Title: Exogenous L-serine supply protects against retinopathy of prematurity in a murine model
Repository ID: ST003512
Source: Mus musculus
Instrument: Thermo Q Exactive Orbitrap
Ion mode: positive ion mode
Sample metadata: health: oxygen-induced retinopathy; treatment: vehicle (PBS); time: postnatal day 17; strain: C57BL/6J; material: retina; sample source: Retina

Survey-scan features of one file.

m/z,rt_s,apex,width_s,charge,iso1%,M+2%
282.032,586,2.2e4,10,-,-,-
190.057,586,2.2e4,29,-,-,-
141.999,588,2.2e5,12,-,-,-
103.956,588,1.4e5,35,-,-,-
219.097,588,1.3e5,13,-,-,-
185.962,588,1.0e5,12,-,-,-
123.988,588,8.8e4,10,-,-,-
80.050,588,6.3e4,17,-,-,-
93.058,588,5.0e4,14,-,-,-
110.060,588,4.9e4,11,-,-,-
157.060,588,3.5e4,15,-,-,-
175.118,588,2.8e4,17,-,-,-
190.060,588,2.8e4,78,-,-,-
231.090,588,2.3e4,13,-,-,-
246.094,588,2.2e4,10,-,-,-
76.088,589,8.0e4,13,-,-,-
73.078,589,5.0e4,7,-,-,-
123.055,589,4.9e4,33,-,-,-
196.063,589,4.5e4,10,-,-,-
279.118,589,4.2e4,15,-,-,-
120.093,589,3.6e4,9,-,-,-
574.767,589,3.0e4,11,-,-,-
248.221,589,2.9e4,13,-,-,-
279.571,589,2.9e4,9,-,-,-
67.310,589,2.4e4,18,-,-,-
154.122,589,2.3e4,27,-,-,-
186.185,589,2.3e4,21,-,-,-
123.097,591,1.4e5,11,-,-,-
283.116,591,7.5e4,12,-,-,-
136.104,591,4.6e4,22,-,-,-
165.092,591,3.5e4,18,-,-,-
90.491,591,2.5e4,12,-,-,-
489.745,591,2.3e4,7,-,-,-
333.085,591,2.3e4,7,-,-,-
182.124,592,2.0e5,6,-,-,-
204.071,592,1.6e5,22,-,-,-
226.044,592,1.2e5,12,-,-,-
160.107,592,6.6e4,11,-,-,-
225.126,592,4.9e4,14,-,-,-
123.069,592,4.9e4,7,-,-,-
79.042,592,4.3e4,17,-,-,-
84.677,592,3.6e4,18,-,-,-
363.154,592,3.4e4,7,-,-,-
185.053,592,3.4e4,8,-,-,-
133.996,592,3.3e4,18,-,-,-
122.068,592,3.1e4,12,-,-,-
91.070,592,3.1e4,14,-,-,-
115.538,592,2.8e4,14,-,-,-
192.155,592,2.8e4,15,-,-,-
320.090,592,2.6e4,15,-,-,-
750.561,592,2.3e4,23,-,-,-
204.063,593,2.4e5,12,1,10,-
103.054,593,1.4e5,15,-,-,-
109.065,593,8.7e4,14,-,-,-
322.106,593,8.7e4,7,-,-,-
244.078,593,3.3e4,17,-,-,-
163.071,593,3.2e4,11,-,-,-
155.070,593,3.0e4,31,-,-,-
190.101,593,2.7e4,7,-,-,-
170.064,593,2.6e4,66,-,-,-
259.091,595,2.5e5,8,1,9,-
137.059,595,1.6e5,12,-,-,-
183.078,595,7.9e4,14,-,-,-
213.097,595,6.2e4,11,-,-,-
129.091,595,5.3e4,12,-,-,-
134.060,595,4.5e4,7,-,-,-
214.090,595,4.1e4,11,-,-,-
284.134,595,3.3e4,8,-,-,-
137.073,595,3.0e4,10,-,-,-
194.112,595,2.6e4,11,-,-,-
236.071,595,2.5e4,7,-,-,-
101.070,596,1.5e5,15,-,-,-
224.094,596,1.4e5,69,-,-,-
173.081,596,1.1e5,14,-,-,-
144.096,596,1.0e5,16,-,-,-
260.058,596,7.5e4,12,-,-,-
212.063,596,7.2e4,10,-,-,-
107.049,596,7.0e4,14,-,-,-
194.044,596,6.8e4,7,-,-,-
129.064,596,4.3e4,12,-,-,-
288.202,596,3.1e4,27,-,-,-
125.082,596,2.8e4,24,-,-,-
204.133,598,2.0e5,8,-,-,-
243.108,598,8.0e4,12,-,-,-
175.057,598,5.4e4,8,-,-,-
136.021,598,4.0e4,87,-,-,-
247.108,598,3.9e4,12,-,-,-
117.057,598,2.3e4,15,-,-,-
181.033,599,4.2e4,9,-,-,-
126.073,599,2.8e4,12,-,-,-
119.073,599,2.8e4,16,-,-,-
162.076,600,1.2e5,11,-,-,-
98.072,600,1.0e5,7,-,-,-
285.101,600,9.4e4,5,-,-,-
269.087,600,8.8e4,7,-,-,-
344.089,600,5.2e4,12,-,-,-
101.071,600,4.6e4,5,-,-,-
145.014,600,4.3e4,16,-,-,-
145.979,600,3.9e4,71,-,-,-
234.096,600,3.8e4,8,-,-,-
114.066,600,3.4e4,9,-,-,-
140.081,600,3.1e4,8,-,-,-
205.096,600,2.8e4,19,-,-,-
141.066,600,2.6e4,12,-,-,-
69.893,600,2.5e4,19,-,-,-
89.108,600,2.3e4,29,-,-,-
114.055,600,2.2e4,15,-,-,-
220.081,601,1.7e5,8,-,-,-
244.128,601,1.6e5,12,1,13,-
242.063,601,1.2e5,7,-,-,-
242.006,601,9.1e4,9,-,-,-
160.096,601,8.4e4,13,-,-,-
379.116,601,7.6e4,8,-,-,-
275.134,601,5.0e4,9,-,-,-
145.013,601,4.6e4,23,-,-,-
219.995,601,4.5e4,12,-,-,-
132.964,601,4.5e4,46,-,-,-
263.069,601,3.8e4,8,-,-,-
70.066,601,3.8e4,15,-,-,-
93.058,601,3.2e4,9,-,-,-
187.071,601,2.3e4,8,-,-,-
229.118,603,1.1e5,13,-,-,-
237.910,603,9.7e4,67,-,-,-
144.950,603,5.3e4,33,-,-,-
184.060,603,3.4e4,7,-,-,-
204.097,603,3.0e4,13,-,-,-
174.019,603,2.9e4,7,-,-,-
261.118,603,2.2e4,9,-,-,-
146.948,603,2.2e4,59,-,-,-
130.060,604,1.7e5,4,1,8,10
203.102,604,1.6e5,11,-,-,-
103.955,604,1.3e5,31,-,-,-
310.112,604,1.2e5,9,1,12,-
192.050,604,8.8e4,8,-,-,-
130.966,604,7.9e4,112,-,-,-
176.091,604,7.7e4,4,-,-,-
129.018,604,5.6e4,7,-,-,-
279.052,604,4.6e4,7,-,-,-
112.076,604,4.2e4,11,-,-,-
235.998,604,3.8e4,7,-,-,-
208.063,604,3.3e4,12,-,-,-
324.845,604,2.5e4,13,-,-,-
111.008,604,2.4e4,5,-,-,-
82.066,604,2.2e4,17,-,-,-
95.013,606,2.6e5,8,-,-,-
332.094,606,2.2e5,8,1,13,-
102.055,606,2.0e5,20,-,-,-
284.079,606,1.3e5,9,1,8,-
326.095,606,1.2e5,7,1,9,-
304.113,606,1.2e5,7,-,-,-
144.065,606,1.0e5,8,-,-,-
292.102,606,8.9e4,8,-,-,-
141.018,606,8.2e4,8,-,-,-
319.045,606,7.2e4,8,-,-,-
156.075,606,7.2e4,9,-,-,-
287.035,606,6.0e4,7,-,-,-
147.076,606,5.4e4,8,-,-,-
276.998,606,5.1e4,9,-,-,-
261.042,606,4.7e4,8,-,-,-
235.092,606,3.0e4,7,-,-,-
342.069,606,2.9e4,6,-,-,-
121.028,606,2.8e4,9,-,-,-
98.060,606,2.7e4,8,-,-,-
257.980,606,2.3e4,9,-,-,-
199.021,607,1.2e5,9,-,-,-
218.138,607,6.6e4,15,-,-,-
131.083,607,6.0e4,11,-,-,-
223.044,607,6.0e4,65,-,-,-
330.058,607,5.1e4,8,-,-,-
218.113,607,4.3e4,11,-,-,-
270.119,607,3.1e4,20,-,-,-
228.097,607,2.3e4,7,-,-,-
119.086,607,2.3e4,28,-,-,-
227.113,607,2.2e4,28,-,-,-
221.003,608,6.0e4,17,-,-,-
178.107,609,6.4e4,12,-,-,-
89.035,609,5.2e4,16,-,-,-
84.095,609,5.2e4,12,-,-,-
152.070,609,2.3e4,11,-,-,-
130.113,611,1.6e5,11,1,9,-
104.090,611,8.7e4,9,-,-,-
166.072,611,4.2e4,15,-,-,-
298.114,611,4.1e4,16,-,-,-
348.069,612,1.4e5,11,-,-,-
105.068,613,3.4e4,9,-,-,-
170.042,613,2.3e4,19,-,-,-
121.032,615,9.5e4,11,-,-,-
371.112,615,6.4e4,13,-,-,-
255.058,615,4.4e4,8,-,-,-
134.045,615,3.5e4,8,-,-,-
233.062,615,3.0e4,19,-,-,-
248.019,615,2.7e4,7,-,-,-
208.027,615,2.5e4,7,-,-,-
285.068,615,2.5e4,7,-,-,-
143.081,615,2.3e4,13,-,-,-
271.035,616,1.5e5,7,1,7,-
203.048,616,1.0e5,7,-,-,-
104.090,616,6.4e4,11,-,-,-
156.076,616,5.5e4,17,-,-,-
226.037,616,3.1e4,7,-,-,-
187.107,616,3.0e4,13,-,-,-
287.009,616,2.3e4,8,-,-,-
202.070,617,1.4e5,7,-,-,-
230.113,617,5.5e4,14,1,13,-
120.048,617,3.0e4,41,-,-,-
333.105,617,2.8e4,8,-,-,-
178.040,617,2.2e4,26,-,-,-
103.076,617,2.2e4,48,-,-,-
172.060,619,1.7e5,8,1,6,-
180.068,619,1.7e5,12,1,7,-
174.033,619,1.2e5,26,-,-,-
123.964,619,6.6e4,68,-,-,-
228.026,619,4.7e4,8,-,-,-
100.022,620,2.1e5,11,-,-,-
203.052,620,1.3e5,12,1,6,-
265.084,620,5.7e4,7,-,-,-
103.026,620,2.4e4,7,-,-,-
196.039,622,2.6e5,11,-,-,-
214.014,622,2.1e5,10,-,-,-
150.034,622,1.0e5,11,-,-,-
186.076,622,5.5e4,12,-,-,-
281.047,622,4.8e4,28,-,-,-
126.055,622,4.0e4,15,-,-,-
275.159,622,3.2e4,14,-,-,-
218.021,622,2.7e4,8,-,-,-
235.996,622,2.6e4,10,-,-,-
263.037,622,2.6e4,26,-,-,-
190.050,622,2.2e4,26,-,-,-
121.966,623,1.6e5,60,-,-,-
229.049,623,1.3e5,15,1,7,-
243.094,623,8.0e4,10,-,-,-
213.123,623,3.5e4,27,-,-,-
97.992,624,8.8e4,45,-,-,-
123.084,624,3.3e4,42,-,-,-
407.109,624,3.0e4,14,-,-,-
244.078,624,3.0e4,14,-,-,-
349.073,624,2.8e4,36,-,-,-
257.588,624,2.6e4,16,-,-,-
119.086,624,2.4e4,31,-,-,-
136.062,626,2.0e5,18,-,-,-
219.133,626,8.9e4,13,1,13,-
219.047,626,7.0e4,8,-,-,-
294.119,626,3.7e4,12,-,-,-
220.081,626,3.5e4,17,-,-,-
88.022,628,3.4e4,20,-,-,-
105.954,630,5.4e4,18,-,-,-
176.096,630,5.1e4,9,-,-,-
221.112,630,4.6e4,13,-,-,-
387.123,630,3.9e4,15,-,-,-
198.086,630,3.7e4,9,-,-,-
134.072,630,3.5e4,9,-,-,-
127.123,630,3.5e4,18,-,-,-
147.047,630,3.4e4,13,-,-,-
164.073,630,2.2e4,11,-,-,-
276.014,632,1.8e5,9,-,-,-
70.029,632,1.8e5,9,-,-,-
214.010,632,1.7e5,9,1,7,9
98.024,632,1.7e5,9,-,-,-
220.018,632,1.5e5,11,1,8,-
373.084,632,1.1e5,6,-,-,-
140.037,632,1.1e5,9,-,-,-
254.032,632,1.0e5,9,-,-,-
251.069,632,8.1e4,10,-,-,-
389.049,632,5.6e4,9,-,-,-
395.066,632,4.6e4,7,-,-,-
235.992,632,4.2e4,9,-,-,-
411.031,632,3.8e4,9,-,-,-
178.070,632,3.7e4,11,-,-,-
177.052,632,3.2e4,6,-,-,-
564.097,632,3.0e4,6,-,-,-
111.055,632,2.9e4,11,-,-,-
386.087,632,2.7e4,6,-,-,-
236.021,632,2.3e4,7,-,-,-
199.034,632,2.2e4,7,-,-,-
248.112,633,9.4e4,8,-,-,-
252.072,633,7.1e4,10,-,-,-
290.133,633,5.5e4,10,-,-,-
126.091,633,4.5e4,13,-,-,-
207.060,633,4.1e4,22,-,-,-
172.096,633,3.7e4,26,-,-,-
277.088,633,3.6e4,25,-,-,-
211.104,633,2.4e4,11,-,-,-
166.107,633,2.2e4,12,-,-,-
120.011,636,2.0e5,70,-,-,-
161.092,636,1.9e5,11,-,-,-
134.081,636,1.2e5,11,-,-,-
288.074,636,5.6e4,10,-,-,-
156.076,636,5.4e4,17,-,-,-
176.127,636,4.1e4,11,-,-,-
199.008,636,2.5e4,41,-,-,-
270.063,636,2.5e4,20,-,-,-
194.044,636,2.3e4,31,-,-,-
148.096,637,1.2e5,18,-,-,-
133.061,637,1.0e5,7,-,-,-
162.076,637,9.4e4,16,-,-,-
233.112,637,7.9e4,14,-,-,-
203.138,637,3.8e4,14,-,-,-
76.040,637,2.2e4,5,-,-,-
144.065,640,1.2e5,19,-,-,-
186.075,641,1.9e5,10,-,-,-
630.069,641,1.2e5,18,1,17,-
96.045,641,6.3e4,15,-,-,-
405.008,641,5.6e4,14,-,-,-
184.027,641,5.3e4,6,-,-,-
304.149,641,3.1e4,15,-,-,-
422.034,641,2.9e4,10,-,-,-
97.029,641,2.4e4,12,-,-,-
560.077,642,2.3e5,13,1,22,-
426.990,642,4.0e4,18,-,-,-
176.091,642,3.9e4,9,-,-,-
582.059,642,2.6e4,13,-,-,-
103.956,643,9.9e4,8,-,-,-
166.086,643,8.1e4,17,-,-,-
98.060,643,7.5e4,17,-,-,-
68.050,643,5.5e4,5,-,-,-
126.055,643,4.9e4,18,-,-,-
625.114,643,4.1e4,8,-,-,-
652.051,643,4.0e4,18,-,-,-
724.153,643,3.8e4,9,-,-,-
78.357,643,2.5e4,17,-,-,-
116.049,645,2.5e5,9,-,-,-
124.088,645,8.4e4,13,-,-,-
188.036,645,3.3e4,9,-,-,-
276.143,645,3.0e4,16,-,-,-
174.159,645,2.9e4,49,-,-,-
121.087,646,1.1e5,15,-,-,-
283.131,646,7.9e4,16,-,-,-
80.050,646,7.1e4,16,-,-,-
574.755,646,3.7e4,6,-,-,-
225.032,646,3.6e4,12,-,-,-
353.837,646,3.2e4,11,-,-,-
100.646,646,3.1e4,9,-,-,-
78.327,646,2.3e4,13,-,-,-
67.310,646,2.3e4,14,-,-,-
219.018,647,2.5e5,13,-,-,-
723.150,647,1.5e5,11,-,-,-
68.050,647,9.9e4,8,-,-,-
115.723,647,7.6e4,7,-,-,-
194.047,647,6.4e4,11,-,-,-
105.954,647,6.2e4,28,-,-,-
116.419,647,6.1e4,15,-,-,-
78.358,647,4.9e4,8,-,-,-
88.459,647,4.0e4,11,-,-,-
84.676,647,4.0e4,7,-,-,-
157.259,647,3.7e4,12,-,-,-
145.013,647,3.6e4,32,-,-,-
133.996,647,3.6e4,15,-,-,-
462.152,647,3.5e4,12,-,-,-
205.002,647,3.1e4,13,-,-,-
119.090,647,2.5e4,14,-,-,-
105.045,647,2.3e4,24,-,-,-
221.016,649,1.0e5,13,-,-,-
74.073,649,8.0e4,13,-,-,-
79.042,649,5.9e4,17,-,-,-
231.133,649,5.0e4,11,-,-,-
84.677,649,4.3e4,15,-,-,-
192.122,649,4.1e4,11,-,-,-
88.458,649,3.8e4,15,-,-,-
75.064,649,3.5e4,14,-,-,-
115.537,649,3.1e4,11,-,-,-
67.159,649,2.5e4,9,-,-,-
122.059,650,2.5e5,14,-,-,-
70.055,650,2.4e5,12,-,-,-
78.359,650,2.7e4,12,-,-,-
170.011,650,2.5e4,6,-,-,-
127.123,650,2.5e4,14,-,-,-
194.047,652,8.0e4,5,-,-,-
100.646,652,2.6e4,12,-,-,-
186.185,652,2.5e4,15,-,-,-
262.127,653,2.4e5,16,1,18,-
330.072,653,1.6e5,14,-,-,-
70.055,653,1.4e5,8,-,-,-
103.956,653,9.9e4,9,-,-,-
377.055,653,4.4e4,8,-,-,-
258.107,653,3.6e4,18,-,-,-
291.070,653,2.7e4,32,-,-,-
183.086,653,2.4e4,9,-,-,-
346.046,654,4.4e4,18,-,-,-
129.054,654,2.5e4,7,-,-,-
111.044,654,2.2e4,22,-,-,-
100.076,655,2.5e5,12,1,5,-
205.067,655,2.0e5,15,-,-,-
355.073,655,1.8e5,19,1,12,-
128.070,655,5.4e4,18,-,-,-
157.133,655,2.5e4,22,-,-,-
116.049,657,1.9e5,10,-,-,-
149.026,657,1.4e5,11,-,-,-
172.066,657,1.4e5,12,-,-,-
179.048,657,4.4e4,18,-,-,-
233.058,658,2.4e4,11,-,-,-
154.043,658,2.3e4,8,-,-,-
116.048,660,2.1e5,8,-,-,-
86.060,660,8.8e4,16,-,-,-
147.022,660,3.1e4,20,-,-,-
246.144,660,3.0e4,10,-,-,-
136.075,660,2.2e4,19,-,-,-
542.067,661,1.4e5,14,1,15,-
428.035,661,1.1e5,12,1,12,-
686.096,661,1.0e5,15,1,25,-
524.056,661,7.2e4,14,-,-,-
